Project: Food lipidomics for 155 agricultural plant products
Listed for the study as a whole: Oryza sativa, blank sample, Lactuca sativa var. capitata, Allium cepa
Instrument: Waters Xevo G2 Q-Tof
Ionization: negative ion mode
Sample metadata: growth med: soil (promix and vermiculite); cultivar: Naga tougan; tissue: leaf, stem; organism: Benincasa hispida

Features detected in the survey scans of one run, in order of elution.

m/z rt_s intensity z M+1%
180.8352 545 7.3e2 - -
195.8105 545 7.3e2 - -
769.3745 545 2.8e2 - -
672.4575 545 3.1e2 - -
146.9659 545 2.8e2 - -
106.0410 545 4.8e2 - -
134.0370 546 2.6e2 - -
130.0407 546 2.2e2 - -
182.8375 546 2.0e2 - -
732.4551 546 2.7e2 - -
671.4659 547 6.8e2 - -
951.5208 547 4.6e2 - -
937.5356 547 6.2e2 - -
670.4592 547 6.1e2 - -
144.8813 548 5.6e2 - -
180.8612 548 2.2e2 - -
754.4409 548 2.2e2 - -
231.9358 548 2.0e2 - -
195.8117 548 6.1e2 - -
101.9322 548 2.4e2 - -
219.8480 549 3.6e2 - -
134.0350 549 3.0e2 - -
430.6333 549 2.8e2 - -
148.0522 549 2.6e2 - -
695.4559 549 4.6e2 - -
106.0409 549 2.1e2 - -
162.8405 549 2.4e2 - -
199.8065 550 3.5e2 - -
322.7177 550 3.1e2 - -
670.4718 550 2.0e2 - -
142.8848 550 2.2e2 - -
125.0368 550 2.2e2 - -
951.5212 551 5.1e2 1 51
732.4479 551 4.5e2 - -
110.0369 551 2.6e2 - -
243.9012 551 3.0e2 - -
939.5353 551 2.3e2 - -
670.4527 551 4.7e2 - -
136.0519 552 2.5e2 - -
695.4692 552 5.6e2 - -
121.0390 552 3.4e2 - -
123.0535 552 2.2e2 - -
324.7194 552 2.0e2 - -
430.6328 552 3.4e2 - -
697.4849 552 3.2e2 - -
694.4546 552 2.6e2 - -
671.4490 553 7.4e2 - -
161.8969 553 3.6e2 - -
672.4653 553 2.5e2 - -
769.3752 553 2.0e2 - -
974.8247 553 6.8e2 - -
106.0387 553 2.0e2 - -
696.4743 553 2.6e2 - -
692.4423 553 2.5e2 - -
937.5419 553 5.2e2 - -
201.9599 553 2.1e2 - -
182.8381 554 2.4e2 - -
976.7959 554 3.2e2 - -
257.8195 554 2.4e2 - -
672.4830 554 2.2e2 - -
162.8383 554 3.5e2 - -
199.8099 554 3.3e2 - -
320.7180 555 3.2e2 - -
146.9689 555 2.8e2 - -
732.4421 556 2.8e2 - -
180.8625 556 2.0e2 - -
110.0384 556 2.0e2 - -
937.5262 556 7.0e2 1 60
951.5075 556 2.6e2 1 92
954.5249 556 2.3e2 - -
106.0435 556 3.0e2 - -
733.4537 556 3.6e2 - -
142.8793 556 2.8e2 - -
187.9423 556 2.8e2 - -
694.4583 556 2.6e2 - -
696.4679 557 2.2e2 - -
951.5226 557 3.1e2 - -
148.0550 557 3.2e2 - -
672.4613 558 2.8e2 - -
243.8996 558 3.8e2 - -
255.8217 558 3.6e2 - -
977.8020 558 2.8e2 - -
137.0361 558 2.5e2 - -
219.8459 558 4.4e2 - -
101.9345 558 3.0e2 - -
976.8190 558 6.4e2 - -
951.5101 558 3.3e2 - -
693.4450 559 5.9e2 - -
938.5277 559 3.6e2 - -
221.8411 559 3.1e2 - -
299.2046 559 5.3e2 - -
124.0544 559 2.4e2 - -
144.8830 559 4.6e2 - -
322.7170 559 3.1e2 - -
199.8051 559 3.7e2 - -
790.7789 559 3.7e2 - -
691.4349 560 4.8e2 - -
694.4575 560 3.9e2 - -
789.7660 560 6.9e2 - -
101.9347 560 4.9e2 - -
